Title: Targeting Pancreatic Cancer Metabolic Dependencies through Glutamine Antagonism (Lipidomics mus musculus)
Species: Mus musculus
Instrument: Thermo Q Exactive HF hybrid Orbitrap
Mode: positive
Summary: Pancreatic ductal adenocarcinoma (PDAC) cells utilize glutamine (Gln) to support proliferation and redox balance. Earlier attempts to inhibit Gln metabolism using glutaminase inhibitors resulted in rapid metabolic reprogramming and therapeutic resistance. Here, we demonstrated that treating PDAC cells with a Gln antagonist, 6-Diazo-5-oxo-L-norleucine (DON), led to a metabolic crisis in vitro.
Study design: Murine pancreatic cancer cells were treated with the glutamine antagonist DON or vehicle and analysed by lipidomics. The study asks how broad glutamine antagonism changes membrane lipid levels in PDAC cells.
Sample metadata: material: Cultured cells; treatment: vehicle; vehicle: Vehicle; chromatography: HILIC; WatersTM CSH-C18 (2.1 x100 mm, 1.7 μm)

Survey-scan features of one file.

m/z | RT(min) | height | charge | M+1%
801.5550 | 13.93 | 5.8e4 | - | -
632.5278 | 13.93 | 5.2e4 | - | -
521.1179 | 13.93 | 3.3e4 | - | -
424.3628 | 13.93 | 3.2e4 | - | -
418.3100 | 13.93 | 2.7e4 | - | -
458.4199 | 13.93 | 2.6e4 | - | -
774.5656 | 13.93 | 2.5e4 | - | -
797.5906 | 13.96 | 2.0e5 | - | -
449.3370 | 13.96 | 1.8e5 | 1 | 39
790.6423 | 13.96 | 1.8e5 | - | -
742.5373 | 13.96 | 1.8e5 | - | -
890.5848 | 13.96 | 1.6e5 | 1 | 45
828.6583 | 13.96 | 1.6e5 | 1 | 62
432.3316 | 13.96 | 1.2e5 | - | -
355.3316 | 13.96 | 7.6e4 | - | -
820.5809 | 13.96 | 6.2e4 | - | -
884.5677 | 13.96 | 6.2e4 | - | -
626.2156 | 13.96 | 3.4e4 | - | -
572.3613 | 13.96 | 2.9e4 | - | -
478.1776 | 13.96 | 2.7e4 | - | -
755.5738 | 13.98 | 1.9e5 | - | -
862.6309 | 13.98 | 1.3e5 | 1 | 73
866.5403 | 13.98 | 1.3e5 | - | -
824.6152 | 13.98 | 7.9e4 | - | -
775.2536 | 13.98 | 6.5e4 | - | -
774.2532 | 13.98 | 5.4e4 | - | -
610.5768 | 13.98 | 4.7e4 | - | -
552.1964 | 13.98 | 4.3e4 | - | -
877.6156 | 13.98 | 4.1e4 | - | -
457.3496 | 13.98 | 3.8e4 | - | -
506.4201 | 13.98 | 3.0e4 | - | -
392.2871 | 14.01 | 1.7e5 | - | -
720.5536 | 14.01 | 1.3e5 | 1 | 49
460.3628 | 14.01 | 1.2e5 | - | -
448.3498 | 14.01 | 8.7e4 | - | -
798.5610 | 14.01 | 8.3e4 | - | -
764.5575 | 14.01 | 8.0e4 | - | -
605.5502 | 14.01 | 4.9e4 | - | -
564.4288 | 14.01 | 4.5e4 | - | -
479.3265 | 14.01 | 3.3e4 | - | -
820.5431 | 14.01 | 3.0e4 | - | -
498.4877 | 14.01 | 1.9e4 | - | -
780.5874 | 14.04 | 1.6e5 | 1 | 46
724.5253 | 14.04 | 1.4e5 | 1 | 53
772.5240 | 14.04 | 6.6e4 | 1 | 54
725.5091 | 14.04 | 4.5e4 | - | -
746.5072 | 14.04 | 4.1e4 | - | -
533.8842 | 14.04 | 4.1e4 | - | -
470.4201 | 14.04 | 3.9e4 | - | -
746.5702 | 14.04 | 3.2e4 | - | -
547.4003 | 14.04 | 1.5e4 | - | -
714.5435 | 14.06 | 1.4e5 | 1 | 48
587.4643 | 14.06 | 1.2e5 | 1 | 37
469.3285 | 14.06 | 4.6e4 | - | -
749.5285 | 14.06 | 3.8e4 | - | -
736.5249 | 14.06 | 3.5e4 | - | -
380.2792 | 14.06 | 1.7e4 | - | -
351.2503 | 14.06 | 1.5e4 | - | -
790.5731 | 14.08 | 6.8e4 | - | -
776.5592 | 14.08 | 5.1e4 | - | -
927.6022 | 14.08 | 2.2e4 | - | -
431.1784 | 14.08 | 2.1e4 | - | -
423.2637 | 14.10 | 1.4e5 | - | -
847.4793 | 14.10 | 6.9e4 | - | -
815.6254 | 14.10 | 3.0e4 | - | -
589.4934 | 14.10 | 3.0e4 | - | -
353.2658 | 14.10 | 2.4e4 | - | -
633.5813 | 14.10 | 2.2e4 | - | -
834.5978 | 14.12 | 1.5e5 | 1 | 59
537.8788 | 14.12 | 1.1e5 | - | -
577.5186 | 14.12 | 8.4e4 | - | -
809.6525 | 14.12 | 6.7e4 | 1 | 50
760.5250 | 14.12 | 5.9e4 | - | -
910.6375 | 14.12 | 3.3e4 | 1 | 53
615.4112 | 14.12 | 3.0e4 | - | -
544.4184 | 14.12 | 2.3e4 | - | -
372.1003 | 14.12 | 2.1e4 | - | -
537.3805 | 14.12 | 1.8e4 | - | -
569.3636 | 14.12 | 1.7e4 | - | -
479.4431 | 14.12 | 1.7e4 | - | -
798.6002 | 14.15 | 1.1e5 | - | -
528.4732 | 14.15 | 4.3e4 | - | -
492.4038 | 14.15 | 4.2e4 | 1 | 47
381.2971 | 14.15 | 3.9e4 | - | -
553.1964 | 14.15 | 2.2e4 | - | -
842.5789 | 14.15 | 2.1e4 | - | -
842.5217 | 14.15 | 2.1e4 | - | -
500.3217 | 14.15 | 2.0e4 | - | -
569.5250 | 14.15 | 1.9e4 | - | -
825.6193 | 14.15 | 1.7e4 | - | -
356.0689 | 14.15 | 1.4e4 | - | -
553.3894 | 14.17 | 1.2e5 | - | -
603.5344 | 14.17 | 1.1e5 | 1 | 57
873.4951 | 14.17 | 8.6e4 | 1 | 56
816.5506 | 14.17 | 7.5e4 | - | -
782.5094 | 14.17 | 4.1e4 | - | -
851.5130 | 14.17 | 3.4e4 | - | -
511.4717 | 14.17 | 2.9e4 | - | -
394.2945 | 14.17 | 1.9e4 | - | -
464.3730 | 14.17 | 1.7e4 | - | -
405.2995 | 14.17 | 1.7e4 | - | -
842.6031 | 14.20 | 9.0e4 | - | -
602.5177 | 14.20 | 3.9e4 | - | -
785.6527 | 14.20 | 3.8e4 | - | -
846.4755 | 14.20 | 2.5e4 | - | -
759.6371 | 14.20 | 2.5e4 | - | -
591.4556 | 14.20 | 2.1e4 | - | -
553.3688 | 14.20 | 1.7e4 | - | -
389.3733 | 14.20 | 1.4e4 | - | -
685.4352 | 14.22 | 1.6e5 | 1 | 40
466.4308 | 14.22 | 7.0e4 | - | -
877.5650 | 14.22 | 5.2e4 | 1 | 49
773.6150 | 14.22 | 4.7e4 | - | -
825.5341 | 14.22 | 3.7e4 | - | -
607.3915 | 14.22 | 2.6e4 | - | -
890.6784 | 14.22 | 2.4e4 | - | -
355.1487 | 14.22 | 2.1e4 | - | -
818.6047 | 14.24 | 1.7e5 | - | -
780.5684 | 14.24 | 1.6e5 | 1 | 48
736.5427 | 14.24 | 1.0e5 | 1 | 53
559.5170 | 14.24 | 9.5e4 | - | -
624.6404 | 14.24 | 8.6e4 | - | -
638.6560 | 14.24 | 8.2e4 | - | -
918.7096 | 14.24 | 7.4e4 | 1 | 76
712.5253 | 14.24 | 6.3e4 | - | -
815.5847 | 14.24 | 6.1e4 | - | -
794.5862 | 14.24 | 4.1e4 | 1 | 75
708.5116 | 14.24 | 3.2e4 | - | -
528.4984 | 14.24 | 2.9e4 | - | -
759.5224 | 14.24 | 2.5e4 | - | -
783.6104 | 14.24 | 2.2e4 | - | -
388.2537 | 14.24 | 1.4e4 | - | -
802.6424 | 14.26 | 1.6e5 | 1 | 39
851.5492 | 14.26 | 1.6e5 | - | -
844.6039 | 14.26 | 1.5e5 | 1 | 61
608.5248 | 14.26 | 7.5e4 | 1 | 47
782.5460 | 14.26 | 7.0e4 | - | -
613.4802 | 14.26 | 4.9e4 | 1 | 61
554.3928 | 14.26 | 4.6e4 | - | -
903.5803 | 14.26 | 3.2e4 | - | -
788.5563 | 14.26 | 2.4e4 | - | -
569.3839 | 14.26 | 1.9e4 | - | -
716.5591 | 14.29 | 1.8e5 | 1 | 51
814.6223 | 14.29 | 1.6e5 | - | -
816.5875 | 14.29 | 1.4e5 | 1 | 43
775.5441 | 14.29 | 5.2e4 | - | -
840.5722 | 14.29 | 4.9e4 | - | -
919.5762 | 14.29 | 3.9e4 | - | -
575.4619 | 14.29 | 3.3e4 | - | -
501.4987 | 14.29 | 2.0e4 | - | -
491.3839 | 14.29 | 1.9e4 | - | -
374.3260 | 14.29 | 1.8e4 | - | -
462.3421 | 14.29 | 1.6e4 | - | -
797.6522 | 14.31 | 1.6e5 | - | -
570.5089 | 14.31 | 6.5e4 | - | -
881.5598 | 14.31 | 5.6e4 | - | -
832.6530 | 14.31 | 4.4e4 | - | -
827.5490 | 14.33 | 1.7e5 | 1 | 50
822.5978 | 14.33 | 1.0e5 | 1 | 61
756.5527 | 14.33 | 9.1e4 | - | -
828.6579 | 14.33 | 5.1e4 | 1 | 46
506.4032 | 14.33 | 4.2e4 | - | -
548.4668 | 14.33 | 3.2e4 | - | -
826.5458 | 14.36 | 1.3e5 | - | -
1116.3318 | 14.36 | 8.5e4 | - | -
938.5415 | 14.36 | 5.1e4 | - | -
558.4336 | 14.36 | 3.7e4 | - | -
869.5384 | 14.36 | 3.2e4 | - | -
517.4256 | 14.36 | 2.1e4 | - | -
1183.8762 | 14.38 | 1.5e5 | 2 | 94
850.5900 | 14.38 | 1.5e5 | 1 | 45
844.5734 | 14.38 | 1.3e5 | 1 | 38
1113.3333 | 14.38 | 1.3e5 | 1 | 106
368.4246 | 14.38 | 7.6e4 | - | -
596.5248 | 14.38 | 7.3e4 | - | -
746.9679 | 14.38 | 6.8e4 | - | -
1170.8682 | 14.38 | 6.1e4 | 1 | 84
1213.3560 | 14.38 | 5.7e4 | - | -
434.3342 | 14.38 | 4.8e4 | - | -
847.5479 | 14.38 | 4.4e4 | - | -
1573.1458 | 14.38 | 3.2e4 | - | -
808.0677 | 14.38 | 3.1e4 | - | -
627.2162 | 14.38 | 1.6e4 | - | -
462.1465 | 14.38 | 1.5e4 | - | -
790.6310 | 14.41 | 1.8e5 | - | -
784.6203 | 14.41 | 1.6e5 | 1 | 53
782.0964 | 14.41 | 1.2e5 | 2 | 83
537.1651 | 14.41 | 8.6e4 | - | -
868.5123 | 14.41 | 5.1e4 | - | -
1143.3955 | 14.41 | 5.0e4 | - | -
519.4155 | 14.41 | 3.9e4 | - | -
369.4279 | 14.41 | 3.2e4 | - | -
1523.1576 | 14.41 | 3.0e4 | - | -
534.4513 | 14.41 | 2.9e4 | - | -
618.4099 | 14.41 | 2.8e4 | - | -
911.5239 | 14.41 | 2.7e4 | - | -
593.9418 | 14.41 | 2.3e4 | - | -
818.6037 | 14.43 | 1.9e5 | - | -
810.5766 | 14.43 | 1.6e5 | 1 | 66
688.4887 | 14.43 | 9.7e4 | 1 | 49
